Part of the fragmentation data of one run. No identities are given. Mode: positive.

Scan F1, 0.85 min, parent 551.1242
429.073:272
412.062:61
411.056:140
393.050:74
273.031:61
255.020:70
237.008:69
195.086:248
164.043:106
163.039:1000
145.029:193
135.044:174
117.034:63

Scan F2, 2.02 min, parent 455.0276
409.021:30
391.013:26
372.994:29
363.018:20
354.988:18
345.006:28
336.978:24
331.989:17
330.989:89
326.992:27
302.996:49
276.980:46
266.959:23
253.985:19
252.980:146
250.984:17
248.949:64
234.968:99
195.085:18
164.042:141
163.039:1000
146.031:17
145.029:133
136.046:18
135.046:149
121.028:19
117.034:67
89.038:15

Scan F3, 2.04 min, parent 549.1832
196.091:109
195.088:1000
164.043:27
163.039:244
138.066:46

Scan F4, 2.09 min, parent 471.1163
429.071:161
412.059:38
411.060:160
351.042:40
343.074:39
341.053:65
323.045:45
315.058:48
273.031:98
267.046:41
255.019:129
249.030:39
237.004:80
231.018:79
195.088:107
189.008:46
164.042:84
163.039:1000
145.030:58
135.044:140

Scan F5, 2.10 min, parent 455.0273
409.023:29
363.019:30
330.991:75
326.998:48
302.996:57
276.978:31
266.957:28
252.981:123
248.951:29
234.970:43
195.090:54
164.042:129
163.039:1000
145.028:112
135.044:130

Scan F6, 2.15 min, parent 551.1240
429.069:108
412.064:44
411.059:106
393.046:81
375.039:45
196.092:110
195.088:990
164.043:103
163.040:1000
145.032:49
135.044:86

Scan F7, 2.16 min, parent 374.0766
333.026:31
273.029:172
255.018:141
249.026:52
237.011:92
231.016:35
218.996:70
189.009:42
170.999:27
164.045:78
163.039:1000
161.013:32
145.028:165
143.003:80
135.044:288
124.991:56
117.035:110
89.039:59

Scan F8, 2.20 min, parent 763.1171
761.175:54
739.959:52
571.067:61
553.045:87
462.940:52
427.031:99
410.023:103
409.024:594
408.019:58
395.995:52
391.014:70
378.985:140
363.014:149
362.019:57
345.011:55
337.090:65
330.995:134
302.991:57
252.977:77
248.953:59
177.054:102
164.042:106
163.040:1000
145.027:84
135.042:58

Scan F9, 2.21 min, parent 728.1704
603.121:26
586.117:32
585.113:60
573.098:28
567.112:31
555.072:18
429.067:108
411.063:62
393.055:36
378.092:134
377.085:1000
374.078:42
359.075:67
331.076:18
215.055:58
197.043:45
185.018:33
164.042:80
163.039:768
145.029:42
135.043:36

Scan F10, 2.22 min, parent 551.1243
430.075:41
429.069:190
412.063:44
411.060:129
393.046:46
375.033:23
333.027:29
315.020:30
273.030:58
255.020:27
231.012:25
196.091:60
195.089:477
195.058:32
177.056:27
164.046:79
163.039:1000
145.029:93
138.066:37
135.046:167
117.035:24

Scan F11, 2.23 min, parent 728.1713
701.961:54
603.120:44
585.120:53
429.073:91
411.060:90
378.091:127
377.085:1000
374.077:100
359.076:63
215.060:45
163.039:811

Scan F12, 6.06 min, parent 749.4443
749.442:1000
729.935:36
637.361:69
636.356:124
540.013:32

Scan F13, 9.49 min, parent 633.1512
633.149:1000
225.056:24

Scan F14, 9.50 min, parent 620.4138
620.410:118
602.021:40
559.020:66
558.013:341
541.006:146
540.006:1000
494.005:34
478.984:55
477.990:397
475.992:228
457.983:62
455.987:196
415.971:112
413.976:187
411.981:37
393.970:243
391.976:58
373.962:38
371.970:35
353.955:38
352.944:34
351.959:64
333.953:46
331.953:95
291.938:44
290.923:33
289.947:92
204.976:35

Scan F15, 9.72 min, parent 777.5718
777.571:1000
184.075:207

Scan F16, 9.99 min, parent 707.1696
707.255:40
707.169:1000

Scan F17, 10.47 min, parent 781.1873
781.187:1000
184.890:54

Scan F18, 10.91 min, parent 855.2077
855.206:1000
274.279:52

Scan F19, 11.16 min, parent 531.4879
531.487:1000
529.390:29

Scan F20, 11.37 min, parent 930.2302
930.624:47
930.225:733
929.226:1000

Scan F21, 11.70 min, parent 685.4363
685.436:1000
683.530:10

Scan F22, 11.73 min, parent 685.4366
685.436:1000
684.454:5

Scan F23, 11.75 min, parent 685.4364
685.437:1000

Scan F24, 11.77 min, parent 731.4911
689.468:30
688.450:182
687.442:1000
686.444:258
607.389:37

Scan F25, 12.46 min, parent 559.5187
559.518:1000
557.440:107

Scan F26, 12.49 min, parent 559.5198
559.516:1000
557.438:110

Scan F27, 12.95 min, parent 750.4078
712.383:181
711.382:477
710.385:504
709.385:1000
693.338:30

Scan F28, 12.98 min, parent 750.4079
750.419:15
713.388:27
712.383:178
711.381:553
710.384:576
709.381:1000
693.347:17

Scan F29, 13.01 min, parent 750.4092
713.382:22
712.384:151
711.381:509
710.383:535
709.381:1000
694.354:22
693.345:18

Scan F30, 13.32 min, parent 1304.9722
1304.972:112
713.957:33
711.957:98
704.962:59
703.961:436
702.961:135
701.961:1000
683.960:19
681.956:22
622.025:14
282.882:14
248.897:13

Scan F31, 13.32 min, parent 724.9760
724.976:43
713.951:64
711.954:113
704.953:51
703.961:402
702.965:148
701.963:1000
681.955:91
637.948:33
602.020:52
582.013:83
266.914:33

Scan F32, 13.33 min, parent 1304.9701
1304.958:90
713.969:27
711.954:81
704.964:66
703.959:447
702.962:139
701.962:1000
681.965:17
622.030:13
509.719:15
282.885:17
230.891:14
190.869:14

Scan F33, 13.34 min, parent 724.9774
724.974:31
713.957:52
711.960:67
704.958:67
703.956:338
702.963:163
701.963:1000
683.947:59
682.965:29
681.949:77
602.023:42
582.030:46

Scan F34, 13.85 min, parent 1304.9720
1304.980:133
713.958:33
711.960:85
704.963:73
703.959:498
702.962:184
701.962:1000
681.956:40
622.037:57

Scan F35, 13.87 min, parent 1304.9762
1304.973:133
713.943:43
711.955:79
704.960:89
703.961:510
702.970:104
701.962:1000
681.967:40
622.028:63

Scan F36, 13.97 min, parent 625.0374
623.032:178
622.029:1000
558.017:37
541.008:16
540.006:106
477.989:48
475.993:25
455.987:21
415.972:15
413.976:16
393.970:21
331.953:12

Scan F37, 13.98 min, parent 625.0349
623.032:180
622.029:1000
558.017:36
541.006:17
540.006:114
477.989:44
475.993:27
455.987:23
415.973:16
413.976:16
393.970:22
331.954:13

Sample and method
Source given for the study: food metagenome
Acquired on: maXis
Extract: ethanol
Method: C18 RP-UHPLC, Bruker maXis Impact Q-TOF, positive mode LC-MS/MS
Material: food and beverage
Dataset: Global Foodomics dataset 3500
Tags: food
